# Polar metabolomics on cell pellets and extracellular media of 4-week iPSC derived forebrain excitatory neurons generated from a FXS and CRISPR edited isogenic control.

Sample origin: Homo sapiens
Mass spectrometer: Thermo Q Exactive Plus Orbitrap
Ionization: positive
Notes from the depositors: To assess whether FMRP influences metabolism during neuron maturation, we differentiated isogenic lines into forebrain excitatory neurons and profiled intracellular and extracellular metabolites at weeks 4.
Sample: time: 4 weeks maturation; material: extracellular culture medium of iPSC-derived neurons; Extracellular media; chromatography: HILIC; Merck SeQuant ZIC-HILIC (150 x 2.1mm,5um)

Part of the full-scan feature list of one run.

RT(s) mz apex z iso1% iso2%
608 97.076 1.3e6 - - -
610 88.076 5.3e6 - - -
611 87.092 1.1e6 - - -
613 74.097 9.1e6 - - -
613 88.076 5.6e6 - - -
613 130.159 1.6e6 - - -
614 123.056 1.8e6 - - -
618 156.077 1.3e7 - - -
618 74.097 8.7e6 - - -
620 139.123 8.4e5 - - -
621 146.165 8.5e5 1 9 -
624 118.087 2.5e6 - - -
624 86.097 1.9e6 - - -
630 130.159 1.4e6 - - -
634 203.150 6.9e6 1 8 -
639 116.071 3.5e6 - - -
640 123.056 2.1e6 - - -
643 74.097 9.3e6 - - -
643 88.076 5.3e6 - - -
643 171.149 3.7e6 - - -
646 139.123 8.4e5 - - -
649 88.076 5.4e6 - - -
650 87.092 1.1e6 - - -
652 74.097 9.1e6 - - -
652 88.076 5.6e6 - - -
653 267.174 1.1e6 1 12 4
655 139.123 8.5e5 - - -
656 116.071 3.8e6 - - -
658 111.092 2.5e6 - - -
658 100.113 1.1e6 - - -
660 156.077 9.4e6 1 7 -
660 110.072 2.4e6 1 6 -
669 100.113 1.1e6 - - -
669 265.139 1.1e6 - - -
671 171.149 3.7e6 - - -
671 116.071 3.5e6 - - -
671 111.092 2.3e6 - - -
671 131.118 1.2e6 - - -
672 74.097 9.7e6 - - -
672 87.092 1.1e6 - - -
674 88.076 5.5e6 - - -
682 74.097 9.1e6 - - -
682 130.159 1.5e6 - - -
684 115.087 1.2e6 - - -
687 87.092 1.0e6 - - -
690 115.087 1.7e6 1 6 -
691 133.097 5.7e6 1 7 1
692 116.071 8.3e6 1 6 1
694 88.076 5.6e6 - - -
694 146.165 1.3e6 - - -
695 130.159 1.6e6 - - -
698 74.097 8.9e6 - - -
698 87.092 1.1e6 - - -
704 100.113 1.2e6 - - -
707 86.097 1.5e6 - - -
707 131.118 1.1e6 - - -
710 123.056 2.0e6 - - -
711 137.071 3.4e6 - - -
716 132.102 2.8e6 - - -
716 123.041 1.3e6 - - -
719 74.097 9.4e6 - - -
722 74.097 8.7e6 - - -
723 88.076 5.9e6 - - -
727 130.159 1.5e6 - - -
729 137.071 4.7e7 1 8 -
730 128.954 1.3e6 - - -
736 111.092 2.2e6 - - -
738 131.118 9.2e5 - - -
740 138.074 2.0e6 - - -
742 87.092 1.1e6 - - -
743 88.076 5.9e6 - - -
743 100.113 1.2e6 - - -
743 90.092 9.0e5 - - -
745 116.071 3.5e6 - - -
748 118.087 1.7e6 - - -
749 156.077 4.6e6 - - -
749 116.071 3.4e6 - - -
752 147.113 3.2e7 1 0 -
752 74.097 8.4e6 - - -
752 358.201 1.5e6 1 14 4
752 129.103 1.2e6 - - -
752 191.103 1.0e6 1 8 -
753 130.087 2.0e7 1 7 -
753 148.116 2.2e6 1 2 -
753 191.077 1.8e6 1 7 -
753 169.095 8.5e5 - - -
753 234.077 8.3e5 1 9 -
755 84.081 7.4e6 1 6 -
755 110.072 1.2e6 - - -
758 171.149 3.9e6 - - -
758 90.092 1.0e6 - - -
759 74.097 9.6e6 - - -
765 111.092 2.6e6 - - -
767 74.097 1.1e7 - - -
771 131.118 1.4e6 - - -
772 74.097 1.1e7 - - -
772 111.092 2.7e6 - - -
772 114.092 1.3e6 - - -
772 100.113 1.2e6 - - -
774 116.071 3.5e6 - - -
